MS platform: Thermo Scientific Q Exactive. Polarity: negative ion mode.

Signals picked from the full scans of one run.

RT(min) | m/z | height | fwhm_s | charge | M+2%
7.76 | 375.114 | 6.2e4 | 10 | - | -
7.76 | 235.042 | 6.0e4 | 14 | - | -
7.76 | 137.986 | 5.6e4 | 19 | - | -
7.76 | 204.046 | 5.2e4 | 44 | - | -
7.76 | 242.078 | 5.1e4 | 22 | - | -
7.76 | 371.105 | 5.1e4 | 26 | - | -
7.76 | 229.098 | 4.9e4 | 7 | - | -
7.76 | 111.031 | 4.6e4 | 28 | - | -
7.76 | 282.109 | 4.6e4 | 9 | - | -
7.76 | 164.839 | 4.6e4 | 13 | - | -
7.76 | 120.045 | 4.5e4 | 41 | - | -
7.76 | 273.047 | 4.5e4 | 9 | - | -
7.76 | 102.038 | 4.5e4 | 44 | - | -
7.76 | 110.025 | 4.5e4 | 74 | - | -
7.76 | 318.086 | 4.3e4 | 6 | - | -
7.76 | 328.085 | 4.2e4 | 10 | - | -
7.76 | 242.103 | 4.1e4 | 19 | - | -
7.78 | 157.123 | 4.5e5 | 328 | - | -
7.78 | 92.034 | 4.5e5 | 30 | - | -
7.78 | 143.107 | 3.5e5 | 325 | - | -
7.78 | 225.026 | 3.2e5 | 17 | - | -
7.78 | 121.032 | 2.3e5 | 23 | - | -
7.78 | 89.043 | 1.9e5 | 25 | - | -
7.78 | 138.056 | 1.4e5 | 13 | - | -
7.78 | 189.036 | 1.4e5 | 14 | - | -
7.78 | 158.061 | 8.9e4 | 44 | - | -
7.78 | 182.057 | 8.9e4 | 30 | - | -
7.78 | 89.035 | 6.9e4 | 23 | - | -
7.78 | 186.040 | 6.0e4 | 7 | - | -
7.78 | 186.957 | 5.7e4 | 19 | - | -
7.78 | 317.058 | 4.9e4 | 19 | - | -
7.78 | 162.842 | 4.3e4 | 20 | - | -
7.81 | 261.067 | 1.7e5 | 25 | - | -
7.81 | 105.038 | 1.7e5 | 57 | - | -
7.81 | 219.140 | 1.5e5 | 10 | - | -
7.81 | 218.935 | 8.9e4 | 20 | - | -
7.81 | 137.024 | 6.7e4 | 119 | - | -
7.81 | 97.965 | 6.6e4 | 26 | - | -
7.81 | 108.045 | 5.5e4 | 17 | - | -
7.81 | 194.045 | 5.2e4 | 22 | - | -
7.81 | 221.139 | 4.7e4 | 16 | - | -
7.81 | 226.013 | 4.5e4 | 23 | - | -
7.83 | 118.030 | 9.5e4 | 84 | - | -
7.83 | 136.991 | 7.7e4 | 129 | - | -
7.83 | 122.061 | 6.5e4 | 16 | - | -
7.83 | 112.015 | 6.1e4 | 90 | - | -
7.83 | 280.987 | 5.8e4 | 17 | - | -
7.83 | 170.082 | 5.1e4 | 47 | - | -
7.83 | 173.093 | 4.9e4 | 13 | - | -
7.83 | 154.880 | 4.2e4 | 38 | - | -
7.85 | 171.831 | 3.0e5 | 17 | - | -
7.85 | 85.999 | 1.3e5 | 108 | - | -
7.85 | 173.829 | 1.2e5 | 20 | - | -
7.85 | 143.071 | 8.0e4 | 81 | - | -
7.85 | 250.048 | 7.5e4 | 25 | - | -
7.85 | 282.984 | 6.7e4 | 22 | - | -
7.85 | 319.055 | 5.9e4 | 17 | - | -
7.85 | 246.913 | 4.9e4 | 25 | - | -
7.85 | 153.059 | 4.7e4 | 23 | - | -
7.88 | 101.061 | 3.9e5 | 104 | 1 | -
7.88 | 146.024 | 2.4e5 | 111 | 1 | -
7.88 | 98.025 | 1.9e5 | 111 | - | -
7.88 | 148.040 | 1.3e5 | 101 | - | -
7.88 | 152.883 | 1.3e5 | 38 | - | -
7.88 | 150.886 | 1.2e5 | 44 | - | -
7.88 | 115.939 | 8.2e4 | 55 | - | -
7.88 | 188.955 | 5.6e4 | 20 | - | -
7.88 | 162.019 | 5.5e4 | 110 | - | -
7.88 | 117.938 | 4.3e4 | 57 | - | -
7.90 | 106.041 | 3.4e5 | 85 | - | -
7.90 | 134.036 | 1.4e5 | 54 | - | -
7.90 | 139.984 | 1.3e5 | 9 | - | -
7.90 | 140.963 | 5.6e4 | 25 | - | -
7.90 | 252.045 | 5.0e4 | 23 | - | -
7.90 | 340.943 | 4.1e4 | 26 | - | -
7.93 | 115.076 | 3.0e5 | 87 | 1 | -
7.93 | 165.019 | 7.3e4 | 84 | - | -
7.93 | 156.018 | 7.2e4 | 30 | - | -
7.95 | 250.981 | 3.1e5 | 39 | - | -
7.95 | 171.832 | 2.7e5 | 12 | - | -
7.95 | 252.978 | 1.2e5 | 41 | - | -
7.95 | 310.973 | 4.7e4 | 35 | - | -
7.97 | 209.934 | 9.6e4 | 51 | - | -
7.97 | 219.141 | 6.6e4 | 7 | - | -
7.97 | 293.028 | 6.0e4 | 38 | - | -
7.97 | 123.946 | 5.9e4 | 7 | - | -
7.97 | 208.845 | 4.6e4 | 38 | - | -
7.97 | 125.945 | 4.4e4 | 7 | - | -
7.97 | 141.071 | 4.3e4 | 7 | - | -
7.97 | 114.976 | 4.0e4 | 7 | - | -
8.00 | 114.897 | 4.9e4 | 17 | - | -
8.02 | 235.072 | 3.6e5 | 9 | 1 | -
8.02 | 87.045 | 2.7e5 | 117 | - | -
8.02 | 156.005 | 7.0e4 | 105 | - | -
8.02 | 245.053 | 6.1e4 | 41 | - | -
8.05 | 210.931 | 3.6e5 | 50 | - | -
8.05 | 86.025 | 9.6e4 | 114 | - | -
8.05 | 311.104 | 8.9e4 | 13 | - | -
8.05 | 210.842 | 6.4e4 | 33 | - | -
8.05 | 268.801 | 6.1e4 | 45 | - | -
8.05 | 187.107 | 4.5e4 | 108 | - | -
8.07 | 245.060 | 1.9e5 | 9 | - | -
8.07 | 199.170 | 1.9e5 | 227 | - | -
8.07 | 219.175 | 1.0e5 | 87 | - | -
8.07 | 141.070 | 5.9e4 | 48 | - | -
8.07 | 270.798 | 4.5e4 | 45 | - | -
8.10 | 157.036 | 4.5e5 | 9 | - | -
8.10 | 411.107 | 1.9e5 | 9 | 1 | 28
8.10 | 435.152 | 1.5e5 | 9 | 1 | -
8.10 | 255.088 | 1.3e5 | 9 | - | -
8.10 | 375.131 | 1.1e5 | 9 | - | -
8.10 | 232.924 | 6.4e4 | 45 | - | -
8.10 | 193.013 | 6.1e4 | 7 | - | -
8.10 | 288.909 | 5.0e4 | 42 | - | -
8.12 | 171.139 | 2.5e5 | 279 | - | -
8.12 | 156.001 | 1.4e5 | 108 | - | -
8.12 | 148.906 | 1.2e5 | 26 | - | -
8.12 | 359.151 | 4.3e4 | 12 | - | -
8.12 | 114.897 | 4.2e4 | 25 | - | -
8.14 | 253.032 | 4.7e4 | 44 | - | -
8.17 | 79.939 | 9.0e4 | 10 | - | -
8.19 | 218.053 | 4.5e4 | 23 | - | -
8.22 | 286.912 | 1.2e5 | 47 | - | -
8.24 | 148.906 | 1.3e5 | 7 | - | -
8.24 | 281.108 | 8.3e4 | 16 | - | -
8.24 | 123.858 | 7.1e4 | 42 | - | -
8.24 | 125.855 | 5.5e4 | 48 | - | -
8.27 | 235.953 | 3.0e5 | 67 | - | -
8.27 | 278.000 | 1.1e5 | 71 | - | -
8.27 | 313.931 | 5.1e4 | 50 | - | -
8.29 | 244.109 | 1.6e5 | 9 | 1 | -
8.29 | 163.082 | 1.3e5 | 29 | - | -
8.29 | 199.058 | 5.2e4 | 22 | - | -
8.29 | 177.905 | 4.1e4 | 60 | - | -
8.32 | 183.092 | 4.5e4 | 10 | - | -
8.34 | 128.900 | 5.6e4 | 70 | - | -
8.36 | 156.998 | 9.7e4 | 111 | - | -
8.39 | 148.906 | 1.4e5 | 12 | - | -
8.41 | 176.983 | 6.2e4 | 64 | - | -
8.44 | 174.036 | 1.7e5 | 18 | - | -
8.44 | 176.033 | 5.7e4 | 19 | - | -
8.44 | 198.892 | 4.4e4 | 48 | - | -
8.46 | 226.801 | 9.6e4 | 66 | - | -
8.49 | 172.088 | 4.3e4 | 19 | - | -
8.51 | 140.963 | 6.5e4 | 31 | - | -
8.54 | 74.962 | 4.9e4 | 67 | - | -
8.56 | 148.906 | 1.4e5 | 17 | - | -
8.56 | 235.068 | 5.0e4 | 12 | - | -
8.58 | 259.113 | 1.3e5 | 15 | 1 | -
8.58 | 125.945 | 4.8e4 | 38 | - | -
8.63 | 153.103 | 2.5e5 | 9 | - | -
8.63 | 176.002 | 1.8e5 | 15 | - | -
8.63 | 121.944 | 1.8e5 | 198 | - | -
8.63 | 313.097 | 1.1e5 | 10 | - | -
8.63 | 123.858 | 5.2e4 | 12 | - | -
8.63 | 229.072 | 4.4e4 | 10 | - | -
8.66 | 336.135 | 1.4e5 | 15 | 1 | -
8.66 | 140.964 | 5.9e4 | 15 | - | -
8.68 | 103.006 | 9.1e4 | 7 | - | -
8.71 | 193.910 | 5.6e4 | 105 | - | -
8.73 | 185.043 | 8.1e4 | 10 | - | -
8.75 | 180.926 | 4.4e4 | 6 | - | -
8.78 | 141.070 | 7.9e4 | 33 | - | -
8.80 | 249.051 | 1.2e5 | 10 | - | -
8.80 | 190.026 | 8.7e4 | 137 | - | -
8.83 | 181.009 | 6.9e4 | 39 | - | -
8.83 | 206.046 | 6.8e4 | 10 | - | -
8.83 | 150.948 | 5.3e4 | 53 | - | -
8.85 | 140.963 | 7.8e4 | 21 | - | -
8.85 | 123.988 | 7.5e4 | 47 | - | -
8.88 | 128.035 | 2.4e5 | 17 | - | -
8.88 | 132.982 | 6.5e4 | 42 | - | -
8.88 | 84.045 | 5.3e4 | 12 | - | -
8.88 | 156.965 | 4.8e4 | 44 | - | -
8.90 | 90.971 | 5.0e4 | 28 | - | -
8.95 | 186.103 | 3.4e5 | 112 | - | -
8.95 | 236.953 | 8.4e4 | 67 | - | -
8.95 | 283.023 | 6.6e4 | 7 | - | -
8.95 | 307.067 | 5.7e4 | 6 | - | -
8.97 | 285.085 | 3.4e5 | 13 | 1 | -
8.97 | 109.040 | 2.9e5 | 64 | - | -
8.97 | 225.064 | 2.2e5 | 10 | - | -
8.97 | 235.072 | 1.6e5 | 13 | - | -
8.97 | 161.035 | 7.9e4 | 161 | - | -
8.97 | 122.025 | 6.4e4 | 90 | - | -
8.97 | 312.983 | 4.1e4 | 14 | - | -
8.99 | 239.059 | 2.4e5 | 10 | - | -
8.99 | 142.066 | 2.2e5 | 8 | - | -
8.99 | 204.079 | 1.9e5 | 11 | - | -
8.99 | 299.070 | 1.9e5 | 11 | - | -
8.99 | 288.060 | 1.4e5 | 11 | - | -
8.99 | 356.171 | 1.3e5 | 21 | - | -
8.99 | 72.009 | 1.2e5 | 7 | - | -
8.99 | 117.928 | 1.0e5 | 49 | - | -
8.99 | 159.092 | 7.2e4 | 11 | - | -
8.99 | 88.997 | 6.9e4 | 18 | - | -
8.99 | 130.066 | 6.2e4 | 7 | - | -
8.99 | 164.101 | 6.1e4 | 10 | - | -
8.99 | 425.123 | 5.7e4 | 17 | - | -
8.99 | 361.072 | 5.1e4 | 11 | - | -
